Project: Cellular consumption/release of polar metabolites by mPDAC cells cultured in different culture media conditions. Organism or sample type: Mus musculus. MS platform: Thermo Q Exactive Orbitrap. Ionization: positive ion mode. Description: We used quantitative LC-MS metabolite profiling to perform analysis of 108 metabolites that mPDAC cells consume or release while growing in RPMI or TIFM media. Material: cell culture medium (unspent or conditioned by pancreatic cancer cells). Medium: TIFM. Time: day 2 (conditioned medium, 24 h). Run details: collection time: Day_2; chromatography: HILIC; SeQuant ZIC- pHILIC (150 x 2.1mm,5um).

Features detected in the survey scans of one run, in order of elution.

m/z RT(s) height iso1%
221.101 168 6.5e4 -
89.071 168 6.5e4 -
192.139 168 4.9e4 -
316.116 168 4.2e4 -
522.873 168 4.0e4 -
213.074 169 6.9e4 -
191.092 169 4.5e4 -
310.132 171 1.6e5 -
156.077 171 1.0e5 -
214.253 171 8.8e4 -
322.911 171 7.5e4 -
293.157 171 4.1e4 -
141.066 171 3.8e4 -
308.131 172 5.8e5 -
842.711 172 4.4e4 -
142.117 172 3.9e4 -
141.079 173 4.2e5 -
311.130 173 3.0e5 -
413.108 173 1.1e5 -
146.082 173 4.8e4 -
428.375 173 4.0e4 -
165.106 173 3.9e4 -
276.145 173 3.8e4 -
146.111 174 7.8e4 -
82.048 174 5.7e4 -
112.087 176 6.6e4 -
311.139 176 4.4e4 -
518.902 176 3.9e4 -
208.155 177 1.5e5 -
212.106 177 5.2e4 -
104.074 177 4.7e4 -
294.207 178 7.7e4 -
136.043 178 7.3e4 -
187.061 178 5.2e4 -
638.014 178 4.3e4 -
220.150 179 5.1e4 -
166.087 179 4.7e4 -
115.123 179 4.6e4 -
176.038 180 1.3e5 -
281.150 180 9.8e4 -
143.155 180 8.9e4 -
444.896 182 3.8e4 -
175.109 183 1.3e5 -
196.071 183 1.3e5 -
387.181 185 4.3e4 -
208.134 185 4.2e4 -
714.606 186 2.0e5 40
437.433 186 4.1e4 -
794.666 186 3.9e4 -
149.060 186 3.9e4 -
438.437 188 1.8e5 -
686.574 188 1.7e5 53
456.447 188 1.4e5 -
253.155 188 1.2e5 -
742.637 188 8.6e4 35
935.645 188 5.2e4 -
713.609 188 4.9e4 -
685.577 188 4.8e4 -
810.558 188 4.6e4 -
846.683 188 4.4e4 -
404.221 188 4.2e4 -
387.194 188 4.2e4 -
283.176 188 3.9e4 -
414.322 188 3.9e4 -
472.443 189 6.5e4 -
377.263 189 5.9e4 -
761.588 189 3.8e4 -
123.051 190 1.6e5 -
310.311 190 1.4e5 -
536.214 190 3.8e4 -
355.285 192 4.0e4 -
213.160 194 5.3e4 -
700.628 195 2.3e5 -
123.051 195 1.7e5 -
366.374 195 4.3e4 -
123.049 196 1.2e5 -
129.072 196 7.9e4 -
458.236 196 4.9e4 -
245.195 196 4.6e4 -
520.510 197 1.5e5 -
133.064 197 5.2e4 -
326.379 197 4.0e4 -
129.081 199 6.6e4 -
227.184 199 4.2e4 -
123.046 199 4.2e4 -
246.243 200 7.2e4 -
368.426 200 6.7e4 -
648.463 200 6.7e4 -
842.712 200 5.2e4 -
168.150 200 4.0e4 -
186.088 201 1.4e5 -
408.369 201 5.8e4 -
164.137 201 5.1e4 -
518.495 201 4.7e4 -
318.301 201 3.9e4 -
311.315 201 3.8e4 -
521.514 202 6.9e4 -
844.727 202 4.0e4 -
168.069 203 8.9e4 -
135.103 203 5.4e4 -
211.170 203 5.4e4 -
556.443 203 4.7e4 -
232.191 203 4.2e4 -
166.117 203 4.2e4 -
272.259 203 3.8e4 -
701.631 205 1.1e5 -
108.069 205 7.0e4 -
220.134 205 6.9e4 -
278.212 205 4.3e4 -
268.015 205 4.1e4 -
305.304 206 1.9e5 -
332.186 206 1.2e5 -
424.364 206 7.1e4 -
630.619 206 6.9e4 -
158.118 206 5.2e4 -
151.087 206 4.4e4 -
238.156 206 4.2e4 -
258.244 206 4.0e4 -
614.484 206 3.9e4 -
285.335 206 3.9e4 -
208.128 207 9.0e4 -
292.015 207 5.0e4 -
570.459 207 5.0e4 -
297.218 207 4.9e4 -
120.056 207 4.6e4 -
278.249 207 4.4e4 -
186.149 207 4.2e4 -
246.207 207 4.0e4 -
90.055 208 3.7e5 -
104.107 208 2.5e5 -
304.372 208 1.1e5 -
214.181 208 6.3e4 -
230.176 208 6.2e4 -
167.101 208 5.3e4 -
86.097 208 4.9e4 -
540.537 208 4.3e4 -
168.123 209 8.5e5 -
304.301 209 8.3e5 -
151.097 209 6.4e5 -
193.134 209 2.7e5 -
313.177 209 2.3e5 -
262.145 209 2.2e5 -
284.332 209 2.2e5 -
169.134 211 6.5e5 -
127.087 211 5.4e5 -
180.125 211 4.4e5 -
91.114 211 3.9e5 -
280.166 211 3.6e5 -
230.141 211 2.5e5 -
109.124 211 2.4e5 -
100.076 211 1.9e5 -
638.334 211 1.6e5 -
159.113 211 1.1e5 -
141.079 212 9.9e5 -
80.050 212 9.5e5 -
311.130 212 8.8e5 -
119.061 212 8.5e5 -
102.093 212 7.5e5 -
361.188 212 7.1e5 -
159.506 212 6.9e5 -
208.155 212 6.1e5 -
220.150 212 4.2e5 -
283.123 212 4.1e5 -
553.820 212 3.9e5 -
132.102 212 3.9e5 -
162.113 212 3.8e5 -
460.391 212 3.6e5 -
306.182 212 3.5e5 -
127.069 212 3.3e5 -
204.124 212 3.2e5 -
168.776 212 3.1e5 -
165.106 212 3.1e5 -
78.034 212 3.0e5 -
189.125 212 2.9e5 -
374.172 212 2.9e5 -
119.329 212 2.9e5 -
662.500 212 2.8e5 -
146.713 212 2.8e5 -
350.414 212 2.8e5 -
271.372 212 2.6e5 -
384.323 212 2.6e5 -
469.813 212 2.5e5 -
360.180 212 2.5e5 -
221.040 212 2.4e5 -
159.445 212 2.4e5 -
130.087 212 2.4e5 -
311.138 212 2.4e5 -
247.167 212 2.4e5 -
271.361 212 2.3e5 -
165.625 212 2.3e5 -
92.089 212 2.3e5 -
250.890 212 2.2e5 -
260.186 212 2.2e5 -
96.045 212 2.1e5 -
245.197 212 2.1e5 -
232.648 212 2.1e5 -
162.562 212 2.1e5 -
152.946 212 2.1e5 -
384.587 212 2.1e5 -
187.060 212 2.1e5 -
